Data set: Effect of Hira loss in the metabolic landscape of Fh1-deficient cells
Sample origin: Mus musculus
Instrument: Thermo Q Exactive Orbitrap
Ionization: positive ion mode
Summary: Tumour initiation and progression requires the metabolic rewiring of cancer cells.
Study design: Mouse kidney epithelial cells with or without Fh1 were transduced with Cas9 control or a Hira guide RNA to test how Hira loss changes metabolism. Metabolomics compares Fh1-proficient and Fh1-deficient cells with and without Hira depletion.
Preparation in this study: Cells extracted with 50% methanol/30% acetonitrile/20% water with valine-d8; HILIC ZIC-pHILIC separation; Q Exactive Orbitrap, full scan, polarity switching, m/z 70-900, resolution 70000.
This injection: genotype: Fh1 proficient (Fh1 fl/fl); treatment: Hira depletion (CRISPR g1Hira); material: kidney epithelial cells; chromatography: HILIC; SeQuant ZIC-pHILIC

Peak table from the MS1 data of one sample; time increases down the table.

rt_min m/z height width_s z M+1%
16.00 88.076 2.1e6 11 - -
16.00 241.154 1.0e6 297 - -
16.00 96.064 3.2e5 41 - -
16.02 279.159 8.1e5 302 1 22
16.02 300.645 2.7e5 50 - -
16.02 299.162 2.5e5 14 - -
16.05 257.932 1.1e6 12 - -
16.05 374.062 4.1e5 173 - -
16.07 212.127 2.4e5 13 - -
16.09 332.999 6.4e5 290 - -
16.09 831.109 2.5e5 8 - -
16.11 125.090 2.3e5 35 - -
16.11 130.159 2.2e5 7 - -
16.13 136.112 2.2e6 196 - -
16.13 90.091 2.0e6 56 - -
16.13 102.128 1.7e6 35 - -
16.13 114.091 1.5e6 201 - -
16.13 111.117 1.0e6 208 - -
16.13 88.112 8.2e5 47 - -
16.13 126.055 7.4e5 129 - -
16.13 111.055 4.9e5 131 - -
16.13 164.067 3.3e5 50 - -
16.13 122.081 2.9e5 66 - -
16.13 128.082 2.9e5 22 - -
16.13 100.039 2.8e5 5 - -
16.13 99.055 2.7e5 38 - -
16.13 97.040 2.4e5 46 - -
16.13 198.185 2.3e5 7 - -
16.15 212.112 4.9e5 40 - -
16.15 212.117 2.7e5 57 - -
16.15 336.180 2.3e5 27 - -
16.15 202.180 2.2e5 98 - -
16.17 246.133 2.4e5 85 - -
16.17 220.182 2.2e5 55 - -
16.17 621.442 2.1e5 12 - -
16.19 337.899 1.4e6 12 - -
16.21 354.925 4.4e5 11 - -
16.21 169.097 2.5e5 64 - -
16.23 830.944 2.5e5 8 - -
16.23 342.854 2.3e5 9 - -
16.25 323.174 4.2e5 67 - -
16.25 710.219 2.5e5 8 - -
16.25 168.113 2.5e5 46 - -
16.25 100.039 2.2e5 13 - -
16.27 124.087 2.6e6 11 - -
16.27 74.097 1.9e6 11 - -
16.27 146.980 1.2e6 43 - -
16.27 346.031 7.8e5 286 - -
16.27 174.992 3.7e5 181 - -
16.27 109.076 3.5e5 48 - -
16.27 177.054 3.3e5 84 - -
16.27 406.189 3.0e5 21 - -
16.27 141.113 2.9e5 33 - -
16.27 831.026 2.5e5 12 - -
16.29 709.934 3.9e5 8 - -
16.29 142.050 2.3e5 39 - -
16.31 138.066 2.1e5 12 - -
16.33 98.984 4.8e5 6 - -
16.33 372.065 4.3e5 84 - -
16.33 617.821 3.0e5 7 - -
16.33 271.143 2.5e5 26 - -
16.33 432.280 2.3e5 30 - -
16.33 86.096 2.3e5 15 - -
16.35 445.164 2.5e6 22 - -
16.35 300.194 7.8e5 19 - -
16.35 158.165 2.8e5 25 - -
16.35 386.206 2.5e5 20 - -
16.37 89.107 2.2e6 11 1 6
16.37 618.197 4.1e5 5 - -
16.37 462.145 2.3e5 32 - -
16.39 124.087 2.5e6 12 - -
16.39 88.076 2.4e6 5 - -
16.39 287.221 1.9e6 249 - -
16.39 328.011 1.8e6 326 - -
16.39 251.000 1.7e6 323 - -
16.39 74.097 1.6e6 19 1 8
16.39 656.251 4.9e5 19 - -
16.39 126.103 3.4e5 92 - -
16.41 262.907 2.9e5 53 - -
16.41 447.160 2.1e5 18 - -
16.44 446.167 5.2e5 20 - -
16.44 421.173 2.3e5 26 - -
16.46 144.982 2.1e6 20 - -
16.46 143.040 3.0e5 85 - -
16.48 339.620 4.0e5 18 - -
16.48 198.124 3.0e5 157 - -
16.48 461.138 2.7e5 18 - -
16.48 357.252 2.3e5 14 - -
16.50 216.066 3.9e5 32 - -
16.52 88.076 1.6e6 8 - -
16.52 344.034 7.7e5 246 1 13
16.52 831.111 2.4e5 16 - -
16.54 89.107 2.0e6 13 - -
16.54 72.081 1.8e6 20 - -
16.54 147.168 1.3e6 22 - -
16.54 275.103 7.2e5 36 - -
16.54 219.174 6.0e5 259 - -
16.56 405.199 1.3e6 28 1 28
16.58 124.087 2.0e6 8 - -
16.58 147.162 2.3e5 14 - -
16.60 129.138 1.7e6 31 - -
16.60 112.112 4.1e5 25 - -
16.62 164.930 1.3e6 9 - -
16.62 106.971 1.2e6 3 - -
16.62 142.948 9.9e5 7 - -
16.62 173.078 3.6e5 8 - -
16.62 362.023 2.8e5 7 - -
16.62 199.094 2.6e5 9 - -
16.62 140.971 2.3e5 9 - -
16.62 201.110 2.2e5 7 - -
16.64 128.948 1.7e6 7 - -
16.64 256.059 1.5e6 16 - -
16.64 215.125 1.1e6 13 - -
16.64 296.051 8.5e5 16 - -
16.64 226.904 7.7e5 18 - -
16.64 273.167 4.8e5 15 - -
16.64 204.923 3.7e5 6 - -
16.64 310.207 3.1e5 16 - -
16.64 136.087 2.9e5 16 - -
16.64 270.894 2.9e5 5 - -
16.64 213.109 2.7e5 10 - -
16.66 166.975 1.6e6 15 - -
16.66 157.084 1.0e6 21 - -
16.66 229.141 8.2e5 32 - -
16.66 128.945 6.3e5 18 - -
16.66 266.897 5.4e5 8 - -
16.66 208.001 5.2e5 16 - -
16.66 227.125 3.5e5 17 - -
16.68 253.059 1.2e6 17 - -
16.68 186.912 6.5e5 9 - -
16.68 168.938 5.7e5 7 - -
16.70 252.025 1.2e6 15 - -
16.70 350.987 7.3e5 21 - -
16.70 302.905 4.0e5 14 - -
16.70 214.028 3.8e5 9 - -
16.72 128.961 7.6e5 18 - -
16.72 298.922 6.8e5 16 - -
16.72 886.764 4.2e5 9 - -
16.72 317.916 3.9e5 9 - -
16.72 812.803 3.8e5 8 - -
16.72 711.756 2.9e5 11 - -
16.74 398.885 2.2e6 14 - -
16.74 780.802 1.5e6 10 - -
16.74 864.783 1.5e6 10 - -
16.74 742.756 1.2e6 11 - -
16.74 698.765 1.2e6 10 - -
16.74 549.868 1.1e6 14 - -
16.74 707.810 1.0e6 11 - -
16.74 833.783 9.3e5 11 - -
16.74 612.838 8.9e5 13 - -
16.74 747.829 8.8e5 10 - -
16.74 348.990 7.3e5 21 - -
16.74 789.821 6.5e5 11 - -
16.74 603.819 5.6e5 10 - -
16.74 771.784 5.2e5 10 - -
16.74 854.295 4.9e5 9 - -
16.74 697.321 4.8e5 8 - -
16.74 896.286 4.2e5 9 - -
16.74 257.136 3.9e5 20 - -
16.74 675.340 3.9e5 7 - -
16.74 352.984 3.9e5 10 - -
16.74 292.921 3.7e5 9 - -
16.74 730.294 2.7e5 6 - -
16.76 720.774 2.6e6 10 1 6
16.76 804.757 1.9e6 9 - -
16.76 782.775 1.9e6 13 1 17
16.76 236.922 1.7e6 16 - -
16.76 764.738 1.6e6 10 - -
16.76 104.008 1.3e6 15 - -
16.76 826.739 1.3e6 10 - -
16.76 185.115 1.1e6 17 - -
16.76 665.819 1.1e6 9 - -
16.76 623.829 9.6e5 7 - -
16.76 559.856 5.7e5 6 - -
16.76 770.312 5.6e5 8 - -
16.76 687.801 5.6e5 11 - -
16.76 645.810 5.3e5 9 - -
16.76 625.785 4.7e5 9 - -
16.76 889.747 4.6e5 7 - -
16.76 717.330 4.3e5 8 - -
16.76 781.303 3.9e5 5 - -
16.76 528.855 3.8e5 13 - -
16.76 248.931 3.6e5 14 - -
16.76 750.303 3.0e5 5 - -
16.76 897.757 2.9e5 8 - -
16.77 769.811 2.3e6 10 1 19
16.77 309.203 1.9e6 21 - -
16.77 862.812 1.9e6 10 1 9
16.77 102.974 1.8e6 13 - -
16.77 674.838 1.6e6 11 - -
16.77 643.838 1.6e6 10 - -
16.77 844.775 1.4e6 11 - -
16.77 749.802 1.2e6 8 - -
16.77 895.784 9.9e5 11 - -
16.77 581.838 9.0e5 10 - -
16.77 791.793 8.0e5 10 - -
16.77 812.303 7.8e5 6 - -
16.77 705.837 7.8e5 8 - -
16.77 663.847 7.2e5 10 - -
16.77 550.869 6.9e5 13 - -
16.77 186.957 6.2e5 17 - -
16.77 656.802 6.0e5 8 - -
16.77 843.304 5.9e5 7 2 52
16.77 759.321 5.3e5 11 - -
16.77 539.847 5.1e5 9 - -
16.77 866.759 4.7e5 9 - -
16.77 709.784 4.7e5 9 - -
16.77 79.724 4.6e5 15 - -
16.77 583.810 4.4e5 7 - -
16.77 70.315 4.2e5 10 - -
16.77 728.321 4.1e5 10 2 111
16.77 87.977 3.8e5 5 - -
16.77 466.840 3.8e5 9 - -
16.77 686.330 3.7e5 8 2 114
16.77 85.219 3.7e5 9 - -
16.77 79.647 3.6e5 8 - -
16.77 793.765 3.4e5 6 - -
16.77 72.758 3.2e5 7 - -
16.77 561.828 3.2e5 11 - -
16.77 243.120 3.2e5 17 - -
16.77 499.824 3.2e5 11 - -
16.77 504.849 2.9e5 9 - -
16.77 579.865 2.7e5 9 - -
16.79 354.895 2.6e6 14 - -
16.79 842.802 2.3e6 9 - -
16.79 727.820 2.2e6 10 - -
16.79 853.794 2.2e6 10 - -
16.79 760.793 2.1e6 13 1 6
16.79 685.829 2.1e6 9 1 20
16.79 758.820 1.8e6 11 - -
16.79 128.960 1.5e6 17 - -
16.79 696.820 1.2e6 10 - -
16.79 601.847 1.0e6 11 - -
16.79 831.811 1.0e6 8 - -
16.79 590.856 8.6e5 6 - -
16.79 873.802 7.6e5 8 - -
16.79 234.927 6.7e5 17 - -
16.79 274.894 6.6e5 14 - -
16.79 801.312 6.3e5 6 2 139
16.79 729.791 6.0e5 10 - -
16.79 823.294 5.9e5 5 2 111
16.79 667.791 5.8e5 9 - -
16.79 634.820 5.7e5 11 - -
16.79 621.856 5.4e5 6 - -
16.79 605.790 5.0e5 8 - -
16.79 855.765 4.4e5 11 - -
16.79 550.838 3.6e5 11 - -
16.79 739.312 3.3e5 8 - -
16.79 751.775 3.2e5 10 - -
16.79 644.338 3.2e5 8 - -
16.79 74.228 3.1e5 13 - -
16.79 171.099 2.8e5 16 - -
16.79 253.962 2.8e5 15 - -
16.79 666.322 2.7e5 7 - -
16.79 88.978 2.6e5 10 - -
16.81 811.802 2.1e6 11 - -
16.81 169.980 1.5e6 17 - -
16.81 209.973 1.2e6 18 - -
16.81 147.998 9.0e5 20 - -
16.81 875.774 7.3e5 11 - -
16.81 541.820 7.2e5 10 - -
16.81 802.783 7.0e5 10 - -
16.81 885.293 5.1e5 7 2 122
16.81 835.757 4.6e5 15 - -
16.81 813.774 4.6e5 9 - -
16.81 740.785 4.5e5 15 - -
16.81 142.967 3.9e5 13 - -
16.81 615.814 3.8e5 8 1 36
16.81 625.801 3.8e5 9 - -
16.81 866.727 3.6e5 10 - -
16.83 497.856 3.5e5 10 - -
16.83 236.933 3.4e5 5 - -
16.83 254.932 3.2e5 11 - -
16.83 173.078 2.7e5 8 - -
16.85 704.807 5.8e5 6 - -
16.85 777.799 4.9e5 6 - -
16.85 819.789 4.4e5 6 - -
16.85 682.824 4.1e5 6 - -
16.85 84.911 3.2e5 8 - -
16.85 631.815 2.8e5 7 - -
16.85 609.833 2.5e5 5 - -
16.87 608.802 1.6e6 9 - -
16.87 608.776 8.5e5 7 - -
16.87 735.807 7.1e5 6 - -
16.87 128.964 6.3e5 14 - -
16.87 736.748 6.0e5 7 - -
16.87 724.816 4.6e5 7 - -
16.87 861.781 4.4e5 8 - -
16.87 662.815 4.0e5 6 - -
16.87 841.771 3.9e5 6 - -
16.87 830.780 3.8e5 6 - -
16.87 842.712 3.5e5 5 - -
16.87 715.797 3.0e5 5 - -
16.89 692.784 1.3e6 8 - -
16.89 816.785 1.3e6 8 1 22
16.89 754.785 1.0e6 8 - -
16.89 630.784 9.5e5 8 - -
16.89 838.766 8.8e5 8 - -
16.89 652.766 8.2e5 7 - -
16.89 714.767 7.5e5 8 - -
16.89 674.747 6.9e5 8 - -
16.89 766.806 5.5e5 5 - -
16.89 850.789 4.6e5 6 - -
16.89 776.765 4.1e5 6 - -
16.89 796.773 4.1e5 5 - -
16.89 774.793 3.8e5 5 - -
16.89 808.798 3.8e5 7 - -
16.89 651.824 3.6e5 6 - -
16.89 780.713 3.5e5 7 - -
16.89 820.730 3.4e5 5 - -
16.89 758.730 2.4e5 5 - -
16.89 701.803 2.3e5 5 - -
16.91 648.821 2.7e6 9 - -
16.91 586.821 2.3e6 9 - -
16.91 502.812 2.1e6 8 - -
16.91 732.803 2.0e6 8 - -
16.91 228.007 2.0e6 11 - -
16.91 568.784 2.0e6 8 - -
16.91 670.802 1.7e6 8 - -
16.91 626.839 1.6e6 8 - -
16.91 710.821 1.4e6 9 - -
16.91 546.802 1.2e6 8 - -
16.91 436.841 1.2e6 9 - -
16.91 458.874 1.0e6 9 - -
16.91 374.866 1.0e6 8 - -
16.91 794.803 8.2e5 8 - -
16.91 878.785 4.2e5 5 - -
16.91 798.749 4.2e5 7 - -
16.91 270.900 3.9e5 9 - -
16.91 743.793 3.7e5 5 - -
16.91 226.910 2.8e5 8 - -
16.91 650.821 2.6e5 6 - -
16.91 504.837 2.6e5 8 - -
16.91 128.971 2.5e5 13 - -
16.91 814.722 2.5e5 8 - -
16.93 524.820 2.0e6 9 - -
16.93 330.876 1.4e6 9 - -
16.93 664.794 1.3e6 8 1 16
16.93 686.776 1.1e6 8 - -
16.93 748.776 9.7e5 8 1 19
16.93 374.892 9.6e5 10 - -
16.93 726.794 7.6e5 7 - -
16.93 770.758 6.9e5 8 - -
16.93 708.758 6.3e5 8 - -
16.93 646.758 5.4e5 8 - -
16.93 730.741 4.3e5 8 - -
16.93 668.740 4.1e5 7 - -
16.93 464.818 3.9e5 6 - -
16.93 414.820 3.7e5 8 - -
16.93 810.776 3.6e5 7 - -
16.93 752.722 3.4e5 6 - -
16.93 624.749 3.1e5 7 - -
16.93 436.828 2.9e5 9 - -
16.95 412.848 2.6e6 10 - -
16.95 434.830 2.2e6 9 - -
16.95 478.794 1.8e6 8 - -
16.95 580.813 1.7e6 8 - -
16.95 456.812 1.6e6 8 - -
16.95 518.812 1.5e6 8 - -
16.95 284.876 1.4e6 12 - -
16.95 602.794 1.1e6 8 - -
16.95 584.757 9.8e5 8 - -
16.95 518.786 8.0e5 9 - -
16.95 540.794 7.9e5 8 - -
16.95 832.758 7.4e5 8 - -
16.95 642.813 6.7e5 8 - -
16.95 562.776 6.3e5 7 - -
16.95 624.776 6.2e5 7 - -
16.95 474.848 5.2e5 10 - -
16.95 764.750 5.0e5 7 - -
16.95 690.722 3.9e5 6 - -
16.95 724.732 3.6e5 6 - -
16.95 582.812 3.0e5 8 - -
16.95 458.810 2.8e5 5 - -
16.95 848.732 2.3e5 7 - -
16.95 684.713 2.2e5 6 - -
16.97 558.831 2.3e6 9 1 8
16.97 496.830 1.8e6 9 - -
16.97 80.954 1.1e6 14 - -
16.97 428.796 9.9e5 8 - -
16.97 596.786 7.9e5 9 - -
16.97 240.886 7.0e5 9 - -
16.97 680.768 6.3e5 7 - -
16.97 702.750 6.3e5 7 - -
16.97 374.827 4.8e5 9 - -
16.97 346.850 4.5e5 8 - -
16.97 618.768 4.2e5 6 - -
16.97 600.731 4.0e5 8 - -
16.97 330.864 3.8e5 8 - -
16.97 640.750 3.7e5 7 - -
16.97 498.829 3.6e5 7 - -
16.97 79.990 3.3e5 14 - -
16.97 786.732 3.2e5 7 - -
16.97 452.815 3.1e5 8 - -
16.97 514.803 3.0e5 6 - -
16.97 480.792 3.0e5 8 - -
16.97 128.937 2.9e5 7 - -
16.97 662.731 2.6e5 6 - -
16.97 746.714 2.6e5 5 - -
16.97 520.810 2.6e5 6 - -
